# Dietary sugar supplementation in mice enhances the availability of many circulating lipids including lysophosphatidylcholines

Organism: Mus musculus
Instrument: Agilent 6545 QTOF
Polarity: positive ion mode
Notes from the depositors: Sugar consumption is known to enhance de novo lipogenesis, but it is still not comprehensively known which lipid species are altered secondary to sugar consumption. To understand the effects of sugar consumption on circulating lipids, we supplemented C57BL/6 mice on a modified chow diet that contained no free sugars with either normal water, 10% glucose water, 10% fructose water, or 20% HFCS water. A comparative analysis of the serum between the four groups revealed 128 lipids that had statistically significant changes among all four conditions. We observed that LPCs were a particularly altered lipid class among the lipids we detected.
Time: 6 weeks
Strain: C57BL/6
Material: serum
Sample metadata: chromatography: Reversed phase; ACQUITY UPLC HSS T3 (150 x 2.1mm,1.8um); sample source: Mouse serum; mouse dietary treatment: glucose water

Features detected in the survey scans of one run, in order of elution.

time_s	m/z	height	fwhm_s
1413	283.3	9.3e2	7
1413	528.6	5.1e2	4
1413	1013.7	4.0e2	4
1413	1126.0	3.3e2	3
1413	256.3	8.5e2	13
1413	501.4	7.1e2	9
1413	487.4	3.3e2	8
1414	952.8	1.5e3	2
1414	839.7	5.4e2	5
1414	515.4	4.9e2	11
1414	931.9	2.0e3	5
1414	865.7	1.0e3	4
1414	946.9	4.0e2	2
1415	1044.9	8.3e2	8
1415	891.7	5.9e2	5
1415	1001.8	5.2e2	12
1416	980.9	9.3e2	3
1416	1277.4	6.9e2	5
1416	988.7	6.7e2	6
1416	920.7	5.7e2	6
1416	1303.4	5.0e2	3
1416	1000.8	4.9e2	8
1416	908.6	3.3e2	5
1416	945.7	1.0e3	6
1416	1276.4	4.6e2	4
1416	962.7	3.4e2	6
1416	914.8	3.4e2	7
1417	478.4	3.2e2	12
1417	1035.9	8.8e2	7
1418	940.8	4.5e2	4
1418	997.8	4.1e2	6
1418	1014.7	4.1e2	7
1418	965.8	4.0e2	4
1418	980.9	1.1e3	3
1418	946.7	6.1e2	6
1419	866.8	9.1e2	5
1419	1036.9	3.5e2	4
1419	796.7	1.7e3	5
1419	686.6	9.4e2	7
1420	1143.0	2.0e3	4
1420	827.7	1.3e3	3
1420	962.8	7.0e2	5
1420	922.8	6.3e2	3
1420	869.7	5.8e2	3
1420	911.8	5.1e2	2
1420	748.5	3.7e2	16
1420	367.3	1.1e3	4
1420	1157.0	1.1e3	4
1420	1055.9	7.1e2	5
1420	792.6	4.0e2	3
1421	917.8	8.2e2	2
1421	549.5	1.1e3	5
1421	502.4	8.9e2	6
1421	1047.9	3.6e2	4
1422	947.7	5.8e2	13
1422	890.8	5.2e2	5
1422	905.8	1.3e3	6
1423	857.8	7.5e2	5
1423	896.7	7.0e2	10
1423	916.8	1.6e3	5
1423	551.5	4.6e2	6
1424	915.8	1.6e3	5
1424	941.8	5.6e2	3
1425	603.5	1.2e3	8
1425	1351.4	6.6e2	4
1425	962.9	6.1e2	7
1425	883.8	4.1e2	3
1425	700.6	3.8e2	3
1425	957.9	1.4e3	5
1425	895.7	1.1e3	9
1426	283.3	8.7e2	2
1426	1350.4	4.8e2	3
1426	897.7	4.3e2	7
1427	700.6	4.1e2	3
1427	939.8	5.6e2	12
1427	963.7	4.6e2	4
1427	936.9	3.8e2	4
1428	811.8	1.2e3	6
1428	964.7	5.6e2	5
1428	912.8	1.3e3	7
1428	502.4	9.0e2	6
1428	864.8	7.4e2	2
1428	921.7	7.2e2	12
1429	810.8	2.0e3	6
1429	1034.9	1.6e3	5
1429	1046.9	8.3e2	4
1429	938.8	6.8e2	3
1429	990.7	4.6e2	3
1430	503.4	4.0e2	4
1430	225.2	3.7e2	9
1430	1003.9	3.1e2	4
1430	880.8	1.2e3	4
1430	841.7	8.5e2	6
1430	478.4	3.7e2	12
1430	981.8	3.7e2	5
1431	501.4	5.4e2	10
1431	487.4	3.6e2	7
1432	867.7	1.6e3	5
1432	515.4	5.1e2	9
1433	893.8	1.8e3	3
